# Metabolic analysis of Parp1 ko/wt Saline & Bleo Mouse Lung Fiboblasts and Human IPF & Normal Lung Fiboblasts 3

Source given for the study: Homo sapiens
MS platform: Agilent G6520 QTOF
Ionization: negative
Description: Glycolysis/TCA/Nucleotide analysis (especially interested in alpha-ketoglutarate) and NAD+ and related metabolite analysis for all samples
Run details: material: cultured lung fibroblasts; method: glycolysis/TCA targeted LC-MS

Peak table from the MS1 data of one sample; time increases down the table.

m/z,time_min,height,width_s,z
340.993,34.34,6.6e2,9,-
272.881,34.34,5.7e2,45,-
757.977,34.34,5.4e2,26,-
174.988,34.36,7.2e2,10,-
828.987,34.36,5.7e2,18,-
312.910,34.38,9.6e2,7,-
209.933,34.38,9.5e2,37,-
174.955,34.38,7.9e2,18,-
994.033,34.39,6.6e2,12,-
183.005,34.39,5.2e2,13,-
259.919,34.41,4.9e2,27,-
284.270,34.44,1.0e3,10,-
199.166,34.44,5.9e2,16,-
314.905,34.44,5.7e2,48,-
1008.002,34.46,1.2e3,49,-
357.934,34.46,5.0e2,9,-
211.062,34.47,5.5e2,21,-
138.019,34.47,5.3e2,21,-
436.083,34.49,5.0e2,12,-
171.102,34.52,9.7e2,35,-
116.969,34.52,9.5e2,14,-
288.907,34.52,9.0e2,29,-
305.015,34.52,6.5e2,18,-
984.993,34.52,5.0e2,26,-
209.068,34.56,6.6e2,6,-
423.084,34.56,4.9e2,11,-
233.923,34.57,6.2e2,19,-
181.000,34.57,5.3e2,19,-
223.021,34.59,6.3e2,6,-
1008.011,34.61,9.4e2,5,1
380.992,34.62,5.4e2,11,-
593.974,34.62,5.1e2,23,-
209.072,34.66,6.0e2,8,-
449.097,34.67,8.4e2,15,-
757.984,34.67,5.4e2,5,-
271.087,34.67,5.4e2,18,-
130.086,34.67,4.7e2,18,-
281.244,34.69,9.0e2,10,-
336.896,34.69,7.4e2,21,-
325.010,34.69,6.2e2,12,-
234.924,34.71,5.5e2,26,-
253.218,34.72,7.9e2,9,-
339.033,34.72,6.6e2,16,-
909.994,34.72,4.9e2,11,-
305.022,34.74,7.5e2,8,-
347.010,34.74,6.2e2,32,-
312.909,34.76,9.0e2,8,-
286.098,34.77,5.0e2,8,-
357.935,34.79,5.8e2,18,-
225.080,34.79,4.7e2,8,-
365.023,34.81,4.7e2,10,-
209.068,34.82,5.8e2,11,-
253.217,34.91,6.5e2,4,-
